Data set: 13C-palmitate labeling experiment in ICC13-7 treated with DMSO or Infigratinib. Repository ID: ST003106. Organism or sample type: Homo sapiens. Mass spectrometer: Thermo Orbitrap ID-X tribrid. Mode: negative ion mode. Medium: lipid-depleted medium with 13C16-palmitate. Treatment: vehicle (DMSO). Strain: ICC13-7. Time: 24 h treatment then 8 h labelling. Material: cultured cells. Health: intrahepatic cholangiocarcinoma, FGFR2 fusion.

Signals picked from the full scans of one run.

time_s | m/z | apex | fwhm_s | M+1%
131 | 212.075 | 9.2e5 | 19 | 12
131 | 141.092 | 6.7e5 | 8 | -
131 | 143.109 | 3.8e5 | 4 | -
131 | 155.108 | 3.5e5 | 9 | -
131 | 177.076 | 3.1e5 | 11 | -
131 | 175.098 | 2.7e5 | 11 | -
131 | 202.081 | 2.2e5 | 6 | -
131 | 203.129 | 2.2e5 | 17 | -
131 | 185.082 | 1.8e5 | 9 | -
131 | 201.077 | 1.7e5 | 11 | -
131 | 194.906 | 1.7e5 | 8 | -
131 | 216.854 | 1.6e5 | 13 | -
131 | 118.927 | 1.5e5 | 13 | -
131 | 212.051 | 1.3e5 | 17 | -
131 | 200.007 | 1.3e5 | 9 | -
131 | 96.977 | 1.3e5 | 19 | -
131 | 101.061 | 1.2e5 | 9 | -
131 | 226.181 | 9.9e4 | 11 | -
131 | 211.098 | 9.8e4 | 24 | -
131 | 203.092 | 9.7e4 | 19 | -
131 | 154.022 | 9.6e4 | 4 | -
131 | 213.113 | 9.6e4 | 17 | -
131 | 201.150 | 9.1e4 | 17 | -
131 | 237.124 | 8.7e4 | 11 | -
131 | 132.900 | 8.5e4 | 9 | -
131 | 161.914 | 8.0e4 | 6 | -
132 | 144.111 | 1.0e6 | 8 | -
132 | 173.118 | 4.6e5 | 6 | 16
132 | 183.103 | 2.5e5 | 19 | 13
132 | 153.092 | 1.0e5 | 9 | -
133 | 140.010 | 1.4e6 | 4 | -
133 | 93.035 | 7.3e5 | 11 | -
133 | 202.080 | 3.3e5 | 9 | -
133 | 187.134 | 1.8e5 | 9 | -
133 | 174.023 | 1.1e5 | 9 | -
134 | 172.098 | 1.1e6 | 6 | 8
134 | 171.103 | 8.0e5 | 4 | -
134 | 175.043 | 7.0e5 | 9 | -
134 | 157.087 | 4.7e5 | 7 | 8
134 | 117.929 | 3.8e5 | 19 | -
134 | 137.026 | 3.7e5 | 4 | -
134 | 193.123 | 9.3e4 | 12 | -
135 | 115.076 | 1.6e6 | 5 | -
135 | 147.085 | 6.0e5 | 4 | 10
135 | 127.076 | 5.5e5 | 11 | -
135 | 333.091 | 5.4e5 | 17 | 22
135 | 238.932 | 2.5e5 | 13 | -
135 | 79.957 | 2.0e5 | 15 | -
135 | 143.071 | 1.7e5 | 7 | -
135 | 103.040 | 1.0e5 | 10 | -
135 | 328.979 | 8.2e4 | 9 | -
136 | 171.012 | 1.4e6 | 11 | -
136 | 172.098 | 8.9e5 | 6 | 10
136 | 140.006 | 6.0e5 | 6 | -
136 | 129.093 | 4.1e5 | 9 | -
136 | 197.061 | 2.5e5 | 13 | -
136 | 202.081 | 2.2e5 | 15 | -
136 | 137.026 | 1.9e5 | 7 | -
136 | 163.076 | 1.6e5 | 11 | -
137 | 98.956 | 2.7e5 | 13 | -
137 | 169.087 | 2.2e5 | 47 | -
138 | 147.085 | 1.2e6 | 4 | 5
138 | 134.895 | 6.3e5 | 6 | -
138 | 184.991 | 3.1e5 | 4 | 9
138 | 140.007 | 3.1e5 | 4 | -
138 | 130.059 | 2.9e5 | 7 | -
140 | 242.176 | 1.4e6 | 15 | 11
140 | 187.098 | 9.0e5 | 13 | 8
140 | 135.945 | 1.8e5 | 26 | -
140 | 172.016 | 1.1e5 | 9 | -
142 | 101.061 | 7.9e4 | 6 | -
143 | 147.085 | 7.9e5 | 4 | 6
143 | 134.895 | 4.7e5 | 8 | -
143 | 131.071 | 4.6e5 | 9 | 9
143 | 184.991 | 3.4e5 | 6 | -
143 | 179.035 | 2.7e5 | 4 | 15
144 | 217.042 | 4.2e5 | 15 | 15
144 | 211.064 | 9.6e4 | 11 | -
144 | 195.103 | 8.0e4 | 12 | -
145 | 143.108 | 9.8e5 | 8 | -
145 | 151.040 | 3.8e5 | 4 | 10
145 | 143.071 | 2.2e5 | 9 | -
145 | 129.057 | 2.1e5 | 9 | -
145 | 187.061 | 9.7e4 | 19 | -
146 | 149.061 | 1.5e6 | 4 | 9
146 | 165.056 | 3.4e5 | 7 | 8
146 | 173.082 | 3.2e5 | 6 | 8
146 | 147.066 | 2.4e5 | 8 | -
146 | 170.068 | 1.5e5 | 4 | -
146 | 231.160 | 1.1e5 | 11 | -
147 | 189.113 | 7.9e5 | 6 | 9
147 | 157.087 | 5.5e5 | 9 | -
147 | 192.981 | 4.4e5 | 4 | -
147 | 134.895 | 3.2e5 | 6 | -
147 | 138.020 | 1.4e5 | 10 | -
148 | 149.061 | 1.3e6 | 3 | 4
148 | 151.040 | 4.7e5 | 6 | 8
148 | 173.118 | 4.6e5 | 6 | 8
148 | 113.061 | 3.5e5 | 9 | -
148 | 143.071 | 3.3e5 | 4 | -
